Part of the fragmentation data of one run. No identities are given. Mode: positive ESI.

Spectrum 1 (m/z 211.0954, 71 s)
- 77.0380=9%
- 79.0569=5%
- 91.0550=5%
- 95.0485=4%
- 96.0435=11%
- 105.0344=100%
- 105.0683=6%
- 106.0384=5%
- 107.0829=4%
- 109.0695=5%
- 122.0598=5%
- 123.0809=4%
- 145.0150=4%
- 147.0929=6%
- 149.0593=46%
- 151.0754=6%
- 151.1242=7%
- 154.0596=8%
- 163.0847=4%
- 165.1415=8%
- 167.0378=5%
- 193.1350=8%

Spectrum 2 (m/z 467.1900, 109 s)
- 188.0692=4%
- 223.0920=5%
- 233.0760=7%
- 253.1039=5%
- 255.1217=5%
- 265.1415=6%
- 267.1174=5%
- 267.1587=13%
- 283.1497=10%
- 287.0771=4%
- 305.1413=3%
- 449.1742=6%
- 465.1914=20%
- 467.1916=100%

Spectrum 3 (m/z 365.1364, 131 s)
- 125.0586=18%
- 133.1025=5%
- 137.0590=10%
- 144.0824=7%
- 153.0545=55%
- 154.0622=28%
- 155.0665=6%
- 158.1170=6%
- 158.1531=7%
- 167.0702=29%
- 170.0601=9%
- 178.0861=5%
- 185.0462=6%
- 185.0818=100%
- 186.0836=15%
- 193.1334=5%
- 207.0557=6%
- 209.0787=14%
- 211.0836=5%
- 275.1070=6%
- 291.0417=5%
- 365.1367=14%

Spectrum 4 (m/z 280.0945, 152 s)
- 92.0500=34%
- 93.0543=4%
- 95.0609=4%
- 107.0611=2%
- 108.0448=60%
- 109.0481=4%
- 110.0601=5%
- 122.0718=7%
- 123.0789=5%
- 124.0873=100%
- 125.0723=4%
- 125.0900=9%
- 156.0121=49%
- 157.0150=5%
- 158.0077=2%
- 186.0338=15%
- 204.0445=65%
- 205.0474=6%
- 206.0416=3%
- 213.1143=19%
- 214.1171=3%
- 280.0960=3%

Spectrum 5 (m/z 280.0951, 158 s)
- 92.0498=37%
- 93.0547=4%
- 95.0605=5%
- 107.0607=2%
- 108.0448=58%
- 109.0480=5%
- 110.0602=5%
- 120.0562=2%
- 122.0715=8%
- 123.0791=4%
- 124.0873=100%
- 125.0732=4%
- 125.0900=8%
- 156.0122=44%
- 157.0149=4%
- 186.0340=15%
- 204.0448=54%
- 205.0471=5%
- 206.0413=3%
- 213.1144=19%
- 214.1169=3%
- 280.0956=2%

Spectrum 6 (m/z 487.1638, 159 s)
- 209.0790=44%
- 210.0815=5%
- 226.0277=3%
- 241.1415=2%
- 261.0658=2%
- 267.1232=2%
- 301.0741=100%
- 302.0759=15%
- 303.0736=6%

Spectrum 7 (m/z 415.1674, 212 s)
- 107.0509=4%
- 165.0567=10%
- 167.0707=4%
- 171.0354=4%
- 173.0614=6%
- 189.0460=6%
- 207.0663=10%
- 209.0502=8%
- 227.0612=36%
- 228.0647=4%
- 245.0716=100%
- 246.0740=12%
- 251.0938=5%
- 263.0824=97%
- 264.0869=13%
- 281.0931=4%
- 288.1246=10%
- 295.1674=4%
- 357.1378=7%
- 413.2180=6%
- 413.2613=9%
- 415.1675=8%

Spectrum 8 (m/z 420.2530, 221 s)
- 105.0343=25%
- 108.0815=2%
- 126.0924=2%
- 149.0611=100%
- 150.0646=10%
- 168.1033=10%
- 180.1037=4%
- 194.1074=13%
- 211.0985=19%
- 249.1623=14%
- 250.1656=2%
- 277.1576=7%
- 293.1513=3%
- 294.1591=2%
- 295.1676=18%
- 296.1712=3%
- 321.1853=2%
- 374.2460=3%
- 420.2534=21%

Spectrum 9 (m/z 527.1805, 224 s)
- 140.0473=2%
- 149.0621=3%
- 153.0564=10%
- 154.0632=3%
- 155.0710=5%
- 164.0728=2%
- 180.1038=2%
- 181.0512=100%
- 182.0545=10%
- 185.0831=24%
- 186.0851=2%
- 199.0620=6%
- 233.0786=2%
- 317.1443=2%
- 319.1547=3%
- 321.1681=3%
- 325.0943=5%
- 343.1081=3%
- 524.3236=3%
- 525.2051=2%
- 525.3103=4%

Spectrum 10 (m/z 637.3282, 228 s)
- 343.1682=38%
- 344.1761=100%
- 345.1795=22%
- 346.1809=3%
- 468.2527=3%
- 469.2606=22%
- 470.2661=6%
- 512.2430=14%
- 513.2466=6%
- 637.3284=49%

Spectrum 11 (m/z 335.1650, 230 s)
- 130.0660=4%
- 173.0734=2%
- 176.0728=3%
- 189.1037=3%
- 212.1093=6%
- 214.1234=4%
- 215.1216=3%
- 228.0914=5%
- 229.1357=24%
- 230.1385=3%
- 240.1051=3%
- 241.0999=2%
- 242.1065=3%
- 243.1155=10%
- 257.1309=100%
- 258.1340=15%
- 259.1411=2%
- 275.1431=2%
- 285.1260=22%
- 286.1308=3%
- 303.1367=10%
- 333.1725=2%

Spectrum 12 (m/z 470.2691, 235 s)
- 83.0870=3%
- 110.0715=3%
- 126.0928=5%
- 156.0789=8%
- 166.0878=11%
- 178.0876=2%
- 180.1037=5%
- 194.0832=2%
- 272.1550=3%
- 285.1612=3%
- 286.1647=2%
- 301.1577=3%
- 303.1732=3%
- 344.1765=6%
- 345.1846=100%
- 346.1864=23%
- 347.1886=3%
- 377.1415=2%
- 467.2698=8%
- 468.2747=5%
- 468.3092=5%
- 470.2697=55%

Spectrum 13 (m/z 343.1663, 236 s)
- 93.0704=24%
- 105.0344=40%
- 107.0867=32%
- 109.1018=27%
- 123.0824=36%
- 125.0976=48%
- 131.0873=23%
- 133.1034=29%
- 135.0812=35%
- 137.0990=22%
- 142.1243=32%
- 149.0982=22%
- 151.1142=25%
- 153.0929=31%
- 155.1082=29%
- 163.0769=35%
- 163.1136=34%
- 184.1332=24%
- 189.1268=25%
- 196.1351=28%
- 341.1928=25%
- 343.1672=100%

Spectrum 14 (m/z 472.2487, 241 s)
- 86.0975=2%
- 124.0770=7%
- 168.0677=9%
- 180.1041=100%
- 181.1065=14%
- 249.1489=4%
- 303.1745=19%
- 304.1785=5%
- 345.1491=12%
- 347.1639=19%
- 348.1636=3%
- 458.3307=4%
- 469.2845=5%
- 470.2792=3%
- 470.3184=2%

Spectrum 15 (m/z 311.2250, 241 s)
- 95.0864=5%
- 105.0701=4%
- 107.0868=4%
- 123.0810=4%
- 138.1299=7%
- 149.0980=4%
- 154.0877=5%
- 205.0789=7%
- 206.0862=19%
- 207.0915=7%
- 217.0786=4%
- 234.0818=4%
- 235.0899=8%
- 263.0848=100%
- 264.0883=14%
- 265.1805=6%
- 281.0951=11%
- 291.2165=14%
- 292.2299=27%
- 293.2330=8%
- 309.0905=6%
- 309.1704=65%

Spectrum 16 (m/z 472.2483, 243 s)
- 124.0769=5%
- 141.0679=3%
- 168.0674=8%
- 180.1040=100%
- 181.1069=12%
- 303.1737=14%
- 304.1760=4%
- 345.1475=7%
- 347.1637=23%
- 348.1672=5%
- 469.2910=4%
- 470.3015=3%

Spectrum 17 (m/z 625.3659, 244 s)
- 301.1579=5%
- 329.1540=3%
- 343.1700=6%
- 344.1767=14%
- 345.1805=3%
- 393.9761=2%
- 455.9908=2%
- 466.2390=2%
- 468.2547=47%
- 469.2583=16%
- 470.2621=3%
- 475.9992=3%
- 477.9938=5%
- 540.0117=11%
- 541.0145=2%
- 558.0221=5%
- 593.3397=38%
- 594.3434=15%
- 595.3447=3%
- 622.0354=100%
- 623.0380=27%

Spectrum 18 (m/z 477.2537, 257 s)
- 95.0505=41%
- 109.1026=31%
- 125.0970=31%
- 133.1024=29%
- 135.0813=26%
- 137.0978=23%
- 147.1185=27%
- 149.0983=28%
- 173.0996=29%
- 180.1050=67%
- 206.0840=26%
- 303.1749=25%
- 321.1863=27%
- 331.1676=34%
- 363.1978=23%
- 381.2103=31%
- 399.2211=50%
- 474.2605=30%
- 475.2365=63%
- 475.2774=64%
- 475.3220=56%
- 477.2536=100%

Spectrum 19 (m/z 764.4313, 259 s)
- 168.0678=5%
- 168.1041=2%
- 180.1042=83%
- 181.1078=9%
- 293.1891=3%
- 303.1748=2%
- 305.1894=6%
- 335.1638=3%
- 460.2494=100%
- 461.2526=29%
- 462.2555=4%
- 764.4295=4%

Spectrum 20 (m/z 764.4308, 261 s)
- 168.0678=5%
- 168.1043=3%
- 180.1042=78%
- 181.1073=9%
- 293.1887=3%
- 305.1901=6%
- 333.1489=3%
- 335.1638=2%
- 460.2498=100%
- 461.2535=28%
- 462.2538=4%
- 764.4317=4%

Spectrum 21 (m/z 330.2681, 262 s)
- 93.0714=3%
- 97.1023=4%
- 107.0870=4%
- 109.1023=12%
- 121.1019=4%
- 125.0611=8%
- 125.0979=5%
- 126.1298=6%
- 127.1133=7%
- 142.1618=11%
- 144.1403=100%
- 145.1429=6%
- 149.0619=14%
- 155.1079=4%
- 163.1144=5%
- 166.1235=3%
- 181.1247=4%
- 184.1361=11%
- 191.1085=5%
- 209.1199=24%
- 210.1257=3%
- 312.2564=3%

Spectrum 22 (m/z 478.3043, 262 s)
- 380.3360=100%
- 381.3391=33%
- 382.3430=4%
- 398.3467=32%
- 399.3499=10%
- 478.3047=41%

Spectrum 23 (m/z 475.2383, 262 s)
- 380.3362=100%
- 381.3394=19%
- 398.3468=31%
- 399.3501=6%

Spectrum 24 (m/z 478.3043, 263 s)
- 380.3361=100%
- 381.3394=32%
- 382.3427=4%
- 398.3470=32%
- 399.3499=10%
- 478.3046=33%

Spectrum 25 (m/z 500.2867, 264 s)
- 107.0868=1%
- 180.1049=1%
- 211.1377=2%
- 214.1460=2%
- 261.1129=6%
- 345.1469=2%
- 380.3354=60%
- 381.3395=20%
- 382.3417=3%
- 497.2421=2%
- 497.3146=2%
- 497.3618=2%
- 498.3263=3%
- 500.2869=100%

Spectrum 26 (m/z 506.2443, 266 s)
- 107.0866=5%
- 133.0652=7%
- 133.1019=6%
- 135.1201=5%
- 137.0613=7%
- 145.1039=5%
- 147.0831=8%
- 149.0983=6%
- 161.0612=6%
- 162.0697=10%
- 179.1115=5%
- 185.0990=7%
- 235.0786=6%
- 261.1132=7%
- 267.1046=7%
- 267.1590=9%
- 277.1253=5%
- 309.1529=100%
- 310.1550=20%
- 383.3563=20%
- 503.3098=20%
- 504.3039=16%

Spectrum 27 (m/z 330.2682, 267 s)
- 81.0710=5%
- 83.0874=4%
- 95.0866=4%
- 97.0663=3%
- 105.0342=4%
- 109.1022=5%
- 123.1193=5%
- 125.0612=7%
- 127.1135=4%
- 139.0774=3%
- 140.1455=7%
- 149.0611=15%
- 149.1001=3%
- 153.0926=4%
- 156.1769=8%
- 158.1563=100%
- 159.1602=9%
- 163.1145=4%
- 170.1210=5%
- 181.1250=3%
- 191.1101=4%
- 209.1201=18%

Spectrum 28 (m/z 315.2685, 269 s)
- 85.1021=2%
- 95.0861=2%
- 105.0350=2%
- 149.0613=6%
- 155.1453=13%
- 210.1342=2%
- 212.2040=100%
- 213.2069=11%
- 229.1370=8%
- 256.1396=4%
- 257.1332=6%

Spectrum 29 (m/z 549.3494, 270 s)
- 299.1794=57%
- 300.1869=100%
- 301.1921=31%
- 302.1957=5%
- 424.2651=29%
- 425.2717=28%
- 426.2788=21%
- 427.2824=5%
- 547.3350=2%
- 549.3508=52%

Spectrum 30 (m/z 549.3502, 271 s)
- 299.1795=54%
- 300.1869=100%
- 301.1911=22%
- 302.1947=3%
- 424.2647=16%
- 425.2722=22%
- 426.2770=9%
- 549.3501=33%

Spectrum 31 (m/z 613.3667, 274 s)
- 126.0921=4%
- 180.1044=100%
- 181.1067=12%
- 259.1486=3%
- 261.1135=7%
- 287.1435=10%
- 288.1475=4%
- 303.1741=11%
- 305.1892=7%
- 319.1694=7%
- 361.1791=10%
- 373.2027=3%
- 375.1843=13%
- 376.1839=4%
- 377.1944=3%
- 388.2906=5%
- 443.2358=3%
- 486.2667=22%
- 487.2693=8%
- 610.3812=8%
- 611.3484=9%
- 613.3596=6%

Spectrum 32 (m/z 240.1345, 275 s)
- 77.0398=5%
- 95.0502=6%
- 105.0351=100%
- 106.0385=10%
- 123.0451=2%
- 163.0776=26%
- 164.0805=4%

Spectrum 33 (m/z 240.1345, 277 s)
- 77.0396=4%
- 95.0503=6%
- 105.0352=100%
- 106.0385=11%
- 163.0775=21%
- 164.0817=4%

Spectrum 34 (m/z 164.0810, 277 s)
- 77.0397=20%
- 79.0547=3%
- 95.0507=35%
- 96.0505=3%
- 105.0361=100%
- 105.0714=3%
- 106.0390=10%

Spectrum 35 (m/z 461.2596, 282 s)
- 95.0505=88%
- 109.1021=34%
- 119.0873=33%
- 121.1023=36%
- 133.1029=39%
- 145.1038=42%
- 147.1198=45%
- 149.0984=46%
- 159.1196=45%
- 171.1193=40%
- 180.1032=68%
- 211.1148=44%
- 305.1590=36%
- 305.1899=36%
- 361.2209=53%
- 379.2350=35%
- 389.2148=92%
- 407.2285=100%
- 420.2630=59%
- 425.2451=34%
- 459.2726=58%
- 461.2616=82%

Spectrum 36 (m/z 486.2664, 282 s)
- 126.0938=5%
- 140.1088=8%
- 180.1042=9%
- 182.0841=13%
- 285.1269=5%
- 287.1413=4%
- 301.1594=8%
- 303.1736=4%
- 329.1551=8%
- 345.1494=18%
- 346.1574=31%
- 347.1599=6%
- 359.1656=14%
- 361.1809=70%
- 362.1855=18%
- 426.2455=11%
- 444.3527=15%
- 445.3580=4%
- 483.2679=5%
- 484.3183=4%
- 484.3595=5%
- 486.2663=100%

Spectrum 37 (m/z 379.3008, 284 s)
- 72.0828=20%
- 95.0862=19%
- 105.0717=13%
- 107.0868=13%
- 109.1025=20%
- 121.1024=14%
- 133.1025=16%
- 145.1030=12%
- 147.0831=18%
- 151.0784=17%
- 171.1201=16%
- 175.0779=18%
- 175.1152=16%
- 227.1821=14%
- 245.1947=14%
- 273.1895=14%
- 344.2639=29%
- 361.2915=23%
- 362.2759=31%
- 377.2004=15%
- 377.2346=18%
- 379.3001=100%

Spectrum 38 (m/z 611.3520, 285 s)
- 108.0823=6%
- 150.0934=45%
- 151.0973=6%
- 168.1046=99%
- 169.1077=11%
- 180.1047=34%
- 233.1672=6%
- 275.1802=48%
- 276.1824=8%
- 287.1436=13%
- 293.1904=100%
- 294.1931=20%
- 301.1589=18%
- 305.1544=17%
- 357.2845=44%
- 358.2876=14%
- 374.3110=51%
- 375.3149=14%
- 392.3220=42%
- 393.3262=14%
- 410.3326=19%
- 611.3517=12%

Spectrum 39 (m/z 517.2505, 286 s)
- 95.0507=35%
- 157.1035=23%
- 159.0830=30%
- 173.0986=32%
- 185.0992=100%
- 187.1145=26%
- 199.1145=53%
- 223.1152=33%
- 227.1100=23%
- 237.1307=46%
- 245.1214=67%
- 249.1287=24%
- 263.1470=25%
- 283.1370=35%
- 297.1538=23%
- 333.1892=29%
- 351.2011=51%
- 361.1859=26%
- 379.1964=41%
- 397.2079=34%
- 421.2069=24%
- 439.2185=23%

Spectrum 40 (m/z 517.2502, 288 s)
- 95.0507=41%
- 135.1187=25%
- 157.1036=27%
- 159.0822=28%
- 171.1194=23%
- 173.0989=31%
- 185.0991=100%
- 187.1140=27%
- 199.1148=46%
- 215.1103=25%
- 223.1152=32%
- 237.1305=46%
- 245.1213=71%
- 249.1307=25%
- 263.1468=26%
- 283.1370=30%
- 333.1893=29%
- 351.2010=47%
- 361.1856=27%
- 379.1968=37%
- 397.2051=30%
- 421.2065=23%

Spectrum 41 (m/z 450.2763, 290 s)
- 97.1026=16%
- 107.0870=9%
- 109.1031=5%
- 125.0979=46%
- 126.1006=5%
- 135.0827=5%
- 153.0935=6%
- 154.0995=8%
- 171.1041=25%
- 189.1152=42%
- 227.1313=100%
- 228.1348=14%
- 245.1421=59%
- 246.1460=9%
- 251.1848=7%
- 379.3036=5%
- 397.2281=17%
- 398.2338=4%
- 415.2388=31%
- 416.2422=7%
- 447.2432=4%
- 447.2817=5%

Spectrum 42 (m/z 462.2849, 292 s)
- 133.1031=5%
- 145.1036=7%
- 147.1189=9%
- 159.1193=6%
- 161.1344=6%
- 213.1672=6%
- 243.1418=5%
- 307.2458=6%
- 353.2521=7%
- 356.2459=18%
- 357.2488=5%
- 358.2607=6%
- 368.2641=9%
- 384.2423=5%
- 386.2753=33%
- 387.2797=9%
- 402.2517=38%
- 403.2557=11%
- 420.2630=100%
- 421.2655=32%
- 422.2638=6%
- 462.2856=80%

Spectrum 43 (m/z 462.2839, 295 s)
- 95.0866=83%
- 107.0863=58%
- 121.1032=44%
- 133.1044=80%
- 135.0824=58%
- 145.1037=82%
- 147.1180=75%
- 149.0992=73%
- 153.0928=48%
- 159.1192=65%
- 163.1141=45%
- 168.0683=71%
- 173.1343=46%
- 191.1093=50%
- 393.2874=60%
- 411.2937=88%
- 420.2616=73%
- 429.3056=52%
- 459.2463=100%
- 459.3057=77%
- 460.3139=86%
- 462.2829=95%

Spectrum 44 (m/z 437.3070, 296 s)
- 97.1027=2%
- 107.0879=2%
- 109.1025=3%
- 125.0977=6%
- 141.0681=100%
- 142.0715=6%
- 145.1028=2%
- 149.0987=2%
- 435.2490=9%
- 435.2787=21%
- 437.3075=63%

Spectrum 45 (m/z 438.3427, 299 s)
- 93.0726=2%
- 107.0869=2%
- 114.0930=2%
- 119.0862=3%
- 125.0978=3%
- 127.1142=2%
- 131.0880=3%
- 135.1176=2%
- 139.1135=3%
- 141.0681=61%
- 142.0716=3%
- 145.1035=2%
- 149.0970=4%
- 204.0468=3%
- 249.1497=3%
- 418.3356=4%
- 419.3420=2%
- 435.2777=19%
- 436.2151=2%
- 436.2794=11%
- 436.3452=4%
- 438.3426=100%

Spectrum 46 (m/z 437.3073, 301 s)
- 141.0681=100%
- 142.0710=7%
- 418.3368=6%
- 435.2780=25%
- 437.3078=69%

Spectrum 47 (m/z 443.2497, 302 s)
- 95.0510=100%
- 107.0868=49%
- 121.1027=55%
- 133.0671=37%
- 133.1032=60%
- 135.0812=41%
- 135.1185=53%
- 145.1031=76%
- 147.1192=76%
- 149.0975=44%
- 157.1034=41%
- 159.1204=37%
- 161.0992=46%
- 173.0999=40%
- 185.0990=39%
- 211.1150=35%
- 229.0904=43%
- 325.2566=72%
- 379.2334=42%
- 389.2169=62%
- 407.2286=63%
- 443.2510=53%

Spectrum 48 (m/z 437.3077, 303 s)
- 109.1030=2%
- 123.0568=3%
- 135.1190=3%
- 141.0682=58%
- 142.0715=4%
- 147.1185=2%
- 149.1336=2%
- 159.1187=2%
- 249.1498=4%
- 418.3394=4%
- 434.3306=3%
- 435.2781=100%
- 437.3075=45%

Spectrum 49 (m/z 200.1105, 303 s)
- 106.0673=13%
- 107.0734=14%
- 108.0458=20%
- 109.0536=100%
- 110.0563=5%
- 155.0885=2%
- 167.0776=3%
- 185.0858=8%
- 198.0951=2%
- 200.1100=36%

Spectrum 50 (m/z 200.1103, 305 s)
- 80.0530=3%
- 93.0712=3%
- 106.0667=13%
- 107.0742=18%
- 108.0462=22%
- 109.0543=100%
- 110.0576=8%
- 141.0722=3%
- 154.0683=4%
- 155.0843=3%
- 156.0819=3%
- 167.0751=4%
- 184.0794=3%
- 185.0861=8%
- 198.0943=8%
- 200.1097=22%

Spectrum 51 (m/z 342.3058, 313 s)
- 79.0572=7%
- 81.0710=11%
- 93.0718=9%
- 95.0885=10%
- 105.0362=11%
- 107.0869=8%
- 123.0846=8%
- 135.1188=7%
- 142.1613=65%
- 145.1043=7%
- 147.1187=7%
- 163.0776=18%
- 163.1152=7%
- 182.1573=98%
- 183.1589=11%
- 191.1116=7%
- 200.1678=53%
- 201.1697=7%
- 205.1260=16%
- 240.2364=100%
- 241.2403=14%
- 289.1855=8%

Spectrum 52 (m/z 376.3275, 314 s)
- 81.0718=37%
- 93.0720=20%
- 95.0872=48%
- 107.0872=49%
- 109.1027=53%
- 121.1030=68%
- 133.1033=26%
- 135.1189=100%
- 147.1196=28%
- 149.1349=88%
- 161.1361=26%
- 163.1510=66%
- 177.1312=18%
- 177.1671=29%
- 181.1254=19%
- 189.1661=22%
- 195.1408=46%
- 203.1827=21%
- 249.1888=27%
- 359.3001=86%
- 360.3037=23%
- 376.3271=28%

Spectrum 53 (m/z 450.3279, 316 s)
- 95.0870=51%
- 107.0878=60%
- 109.1030=64%
- 121.1043=49%
- 133.1031=46%
- 135.1194=59%
- 145.1033=53%
- 147.1191=62%
- 149.1356=58%
- 159.1196=75%
- 161.1349=46%
- 201.1684=46%
- 213.1678=47%
- 227.1327=85%
- 339.2734=53%
- 399.3333=95%
- 413.3121=52%
- 414.3098=100%
- 447.2483=48%
- 447.2800=85%
- 448.2998=55%
- 448.3502=55%

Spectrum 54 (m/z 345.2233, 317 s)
- 146.0627=32%
- 147.0582=20%
- 160.0666=4%
- 161.0738=11%
- 162.0580=9%
- 170.0627=6%
- 172.0428=7%
- 184.0794=14%
- 185.0796=6%
- 187.0897=10%
- 201.0693=6%
- 205.0644=6%
- 206.0721=16%
- 207.0799=6%
- 216.0690=11%
- 219.0801=21%
- 282.1890=4%
- 284.2064=43%
- 285.2016=100%
- 286.2045=17%
- 299.2177=4%
- 345.2232=36%

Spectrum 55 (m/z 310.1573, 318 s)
- 105.0714=19%
- 107.0508=32%
- 119.0512=16%
- 130.0431=27%
- 131.0510=21%
- 133.0673=45%
- 137.0621=59%
- 147.0466=89%
- 147.0828=15%
- 157.0680=17%
- 161.0628=31%
- 162.0702=100%
- 163.0749=17%
- 179.0887=20%
- 207.0841=42%
- 229.0898=21%
- 235.0798=87%
- 236.0837=26%
- 249.1317=17%
- 252.0825=18%
- 255.1061=15%
- 267.1064=26%

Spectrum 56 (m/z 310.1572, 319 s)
- 103.0562=17%
- 105.0718=24%
- 107.0511=34%
- 115.0559=16%
- 119.0508=19%
- 129.0720=17%
- 130.0435=26%
- 131.0512=24%
- 133.0668=48%
- 137.0619=54%
- 147.0467=93%
- 161.0622=31%
- 162.0703=100%
- 163.0759=18%
- 179.0885=25%
- 207.0840=46%
- 229.0896=21%
- 235.0794=85%
- 236.0835=24%
- 249.1320=16%
- 252.0822=18%
- 267.1064=23%

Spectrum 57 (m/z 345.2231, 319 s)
- 146.0627=35%
- 147.0582=28%
- 161.0736=11%
- 162.0585=9%
- 170.0630=8%
- 172.0413=6%
- 184.0783=13%
- 185.0754=6%
- 187.0895=10%
- 201.0672=7%
- 201.1041=5%
- 205.0663=8%
- 206.0719=20%
- 207.0799=8%
- 216.0694=11%
- 219.0801=24%
- 240.2344=6%
- 284.2054=39%
- 285.2014=100%
- 286.2047=18%
- 299.2166=7%
- 345.2216=48%

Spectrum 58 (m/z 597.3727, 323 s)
- 126.0935=3%
- 180.1052=100%
- 181.1088=12%
- 211.0976=3%
- 227.1325=3%
- 305.1925=8%
- 306.1957=2%
- 345.1879=3%
- 351.2203=4%
- 353.2340=3%
- 385.1816=2%
- 409.1899=10%
- 409.2601=2%
- 410.1901=2%
- 423.2044=7%
- 437.2204=4%
- 470.2724=5%
- 594.3542=4%
- 594.4269=8%
- 595.3532=17%
- 595.4228=5%
- 597.3708=31%

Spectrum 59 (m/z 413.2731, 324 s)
- 95.0876=2%
- 105.0730=2%
- 107.0855=2%
- 109.1038=2%
- 125.0977=2%
- 131.0869=2%
- 133.1028=3%
- 135.0845=2%
- 135.1208=3%
- 145.1022=3%
- 147.1193=3%
- 149.0983=2%
- 149.1346=2%
- 159.1198=4%
- 161.1343=2%
- 199.1530=2%
- 209.1223=3%
- 410.2654=3%
- 411.2784=85%
- 413.2730=100%

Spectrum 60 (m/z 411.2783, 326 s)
- 81.0719=3%
- 95.0878=4%
- 105.0725=3%
- 107.0878=5%
- 109.1030=3%
- 114.0938=4%
- 121.1028=3%
- 123.0835=3%
- 133.1041=4%
- 135.0828=3%
- 135.1194=3%
- 145.1034=7%
- 147.1199=6%
- 149.0984=4%
- 159.1209=4%
- 185.1357=3%
- 209.1210=4%
- 269.1434=5%
- 327.2750=3%
- 355.2697=4%
- 409.2632=100%
- 411.2782=74%

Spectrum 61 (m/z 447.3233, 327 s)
- 109.1030=6%
- 133.0667=6%
- 145.1047=6%
- 147.1192=5%
- 159.1197=5%
- 161.1350=6%
- 267.1793=5%
- 269.1942=6%
- 286.1976=19%
- 287.2022=6%
- 365.2906=5%
- 383.3011=5%
- 393.2861=19%
- 394.2891=7%
- 411.2968=30%
- 412.2986=9%
- 413.3130=12%
- 429.3076=54%
- 430.3105=18%
- 445.2674=5%
- 445.3028=8%
- 447.3276=100%

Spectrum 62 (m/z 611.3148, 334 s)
- 125.0977=1%
- 131.0735=1%
- 171.1070=1%
- 189.1154=1%
- 197.0819=2%
- 211.0981=5%
- 213.1147=2%
- 224.0970=1%
- 227.1319=4%
- 355.2704=1%
- 388.2928=1%
- 401.2241=2%
- 413.2713=1%
- 423.2070=21%
- 424.2094=5%
- 437.2227=10%
- 438.2265=3%
- 594.3545=1%
- 608.3466=1%
- 608.4279=1%
- 609.3348=3%
- 611.3141=100%

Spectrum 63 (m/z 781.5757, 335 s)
- 215.1840=2%
- 245.1582=2%
- 309.2639=43%
- 310.2674=10%
- 319.2482=2%
- 327.2746=3%
- 337.2594=17%
- 338.2627=4%
- 355.2703=78%
- 356.2736=21%
- 357.2766=3%
- 373.2812=100%
- 374.2845=28%
- 375.2874=4%
- 391.2921=48%
- 392.2953=14%

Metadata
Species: Homo sapiens
Mass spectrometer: impact
Sample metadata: method: C18 reverse phase, positive ESI, Bruker Maxis Impact; extract: methanol-water (1:1); clinical group: healthy; material: feces
Data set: SEED Grants - - Fecal
Accession: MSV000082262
